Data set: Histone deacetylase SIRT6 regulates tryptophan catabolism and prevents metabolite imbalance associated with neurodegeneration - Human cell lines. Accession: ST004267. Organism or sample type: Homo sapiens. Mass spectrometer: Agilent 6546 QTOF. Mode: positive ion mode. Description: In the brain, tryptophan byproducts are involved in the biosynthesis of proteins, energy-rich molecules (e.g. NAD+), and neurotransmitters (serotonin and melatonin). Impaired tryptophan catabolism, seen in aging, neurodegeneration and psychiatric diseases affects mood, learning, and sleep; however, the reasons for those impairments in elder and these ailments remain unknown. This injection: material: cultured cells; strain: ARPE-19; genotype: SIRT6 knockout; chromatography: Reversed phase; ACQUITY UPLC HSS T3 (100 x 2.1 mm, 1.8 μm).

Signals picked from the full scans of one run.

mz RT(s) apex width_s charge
91.504 349 1.9e4 158 -
225.052 349 1.8e4 6 -
203.139 350 9.1e4 8 1
304.149 350 7.0e4 9 -
209.078 350 2.8e4 8 1
213.073 350 2.0e4 8 -
143.039 351 2.3e4 127 -
253.118 352 7.3e4 8 1
136.061 352 6.5e4 157 1
415.175 352 5.1e4 8 1
243.170 352 3.6e4 8 -
320.078 352 2.0e4 8 -
247.128 354 2.3e4 9 -
158.003 355 9.2e4 142 -
229.118 355 2.3e4 9 -
225.073 355 2.1e4 9 -
313.121 356 2.6e4 8 1
306.190 356 2.2e4 8 -
285.105 356 2.1e4 8 -
141.958 357 3.7e4 175 -
130.008 357 2.1e4 130 -
257.247 359 3.0e4 264 -
804.408 360 7.0e4 6 1
133.076 360 3.6e4 6 -
200.035 360 3.0e4 10 -
195.062 360 1.7e4 8 -
178.053 361 3.8e4 10 1
483.207 361 3.4e4 6 1
150.058 361 2.2e4 14 -
494.666 362 9.9e4 9 2
505.657 362 3.9e4 8 2
988.326 362 3.4e4 9 1
401.250 364 2.8e4 5 -
217.154 365 7.0e4 8 1
243.083 365 3.4e4 8 -
472.156 365 3.3e4 8 1
274.157 366 8.8e4 6 2
359.142 366 7.1e4 6 1
345.144 367 4.2e4 6 1
244.154 369 8.7e4 8 1
173.078 369 1.8e4 170 -
559.187 370 1.0e5 9 2
102.091 370 6.9e4 6 -
570.178 370 5.1e4 6 2
158.962 370 2.2e4 134 -
241.104 370 1.9e4 14 -
263.142 371 7.9e4 6 1
357.087 371 5.5e4 6 1
294.144 371 4.9e4 8 1
90.507 371 4.8e4 155 -
373.217 372 2.9e4 9 2
373.468 372 2.1e4 10 -
190.053 372 1.9e4 8 -
601.333 374 1.2e5 25 1
301.170 374 4.8e4 19 2
550.687 374 3.7e4 6 -
223.414 374 2.1e4 5 -
550.487 375 5.4e4 6 -
550.286 375 3.4e4 5 -
550.888 375 2.1e4 5 -
272.676 376 6.7e4 5 2
334.139 376 2.9e4 6 -
205.564 377 3.1e4 5 -
181.083 377 2.6e4 6 -
144.174 379 5.6e4 8 -
199.057 380 6.2e4 5 -
159.065 380 6.1e4 5 -
287.585 381 3.3e4 5 2
153.052 381 2.2e4 6 -
140.068 382 1.3e5 61 -
448.239 382 8.8e4 5 -
405.569 382 4.8e4 16 1
113.059 382 4.6e4 6 -
225.109 382 2.9e4 26 -
156.042 382 1.8e4 33 -
566.888 384 1.4e5 5 -
708.358 384 1.2e5 6 2
567.088 384 1.1e5 5 -
566.687 384 1.0e5 5 -
447.988 384 9.0e4 6 2
708.107 384 8.7e4 6 2
567.288 384 6.2e4 5 -
596.982 384 5.4e4 5 3
585.287 384 4.9e4 6 1
267.144 384 4.8e4 4 -
244.154 384 3.3e4 6 -
419.188 384 1.7e4 8 -
590.510 385 8.2e4 6 -
590.710 385 6.6e4 6 -
590.309 385 5.5e4 5 -
267.133 385 5.3e4 6 -
943.807 385 4.8e4 6 3
590.910 385 4.5e4 5 -
264.093 385 2.5e4 5 -
508.239 385 2.3e4 6 -
492.259 385 1.9e4 5 -
381.176 385 1.9e4 8 -
401.202 385 1.7e4 6 -
237.123 386 1.2e5 5 -
737.885 386 4.8e4 5 -
986.310 386 4.3e4 6 1
167.012 386 3.0e4 173 -
125.986 386 3.0e4 172 -
983.177 386 2.9e4 5 3
737.634 386 2.7e4 5 2
738.385 386 2.0e4 5 -
132.081 387 1.3e5 6 1
146.060 387 1.1e5 6 1
130.065 387 1.0e5 9 -
410.236 387 9.0e4 6 -
443.195 387 8.3e4 9 1
144.080 387 4.9e4 6 -
765.003 387 4.6e4 9 1
205.311 387 4.4e4 8 -
364.186 387 4.1e4 6 1
221.092 387 4.1e4 6 -
667.195 387 3.9e4 6 1
969.092 387 3.8e4 6 1
157.076 387 3.8e4 6 -
204.089 387 3.6e4 9 2
118.065 387 3.2e4 6 -
160.075 387 3.1e4 9 -
346.154 387 2.9e4 6 -
632.249 387 2.7e4 6 2
916.181 387 2.7e4 6 1
205.354 387 2.6e4 8 -
143.073 387 2.5e4 6 -
841.324 387 2.5e4 6 -
205.372 387 2.4e4 8 -
237.087 387 2.3e4 8 -
170.059 387 2.3e4 8 -
203.081 387 2.1e4 6 -
514.202 387 1.8e4 8 1
352.197 387 1.8e4 5 -
305.021 387 1.8e4 6 -
431.168 389 1.4e5 9 1
435.259 389 9.4e4 5 -
810.132 389 8.3e4 23 1
407.171 389 2.8e4 8 1
205.392 389 2.0e4 8 -
217.154 390 1.4e5 6 1
160.096 390 1.0e5 9 1
182.079 390 6.6e4 8 -
698.385 390 4.8e4 11 1
618.811 390 2.8e4 6 -
160.133 390 2.4e4 5 -
618.559 390 2.3e4 4 2
824.411 390 2.0e4 5 3
472.239 390 1.9e4 9 1
499.250 390 1.8e4 5 -
197.128 391 1.1e5 6 1
340.162 391 4.7e4 6 -
127.039 391 3.9e4 9 -
283.126 391 2.8e4 6 -
453.150 391 2.6e4 9 1
273.180 391 1.9e4 5 -
405.202 391 1.8e4 9 -
878.086 391 1.7e4 5 -
177.100 392 1.2e5 6 1
246.126 392 9.8e4 6 1
115.087 392 8.5e4 9 -
204.060 392 8.1e4 6 -
90.976 392 6.5e4 13 -
117.549 392 5.5e4 6 -
194.031 392 4.8e4 5 -
96.081 392 4.0e4 6 -
424.211 392 3.9e4 5 -
153.578 392 3.7e4 5 -
255.042 392 3.3e4 6 -
245.185 392 2.6e4 9 -
832.113 392 2.4e4 26 1
109.560 392 2.3e4 6 -
239.070 392 2.2e4 6 -
223.092 392 1.9e4 6 -
125.535 394 3.4e4 6 -
80.948 394 2.8e4 10 -
369.212 394 2.7e4 11 -
439.675 394 2.5e4 6 2
510.193 394 2.4e4 11 2
97.036 394 1.7e4 8 -
102.091 395 8.0e4 6 -
498.769 395 7.6e4 6 -
380.112 395 4.7e4 5 -
995.026 395 4.5e4 4 2
340.464 395 4.4e4 8 3
536.270 395 2.7e4 8 -
551.966 395 2.1e4 14 -
231.120 395 2.1e4 4 -
349.696 395 1.9e4 14 2
508.002 396 1.5e5 18 1
281.112 396 1.0e5 13 1
454.109 396 9.9e4 5 -
604.256 396 6.6e4 5 2
301.975 396 1.9e4 15 -
280.960 397 3.4e4 18 2
432.025 397 1.8e4 14 2
712.219 399 1.5e5 6 -
830.754 399 1.5e5 6 3
712.362 399 1.4e5 6 1
263.142 399 1.3e5 6 -
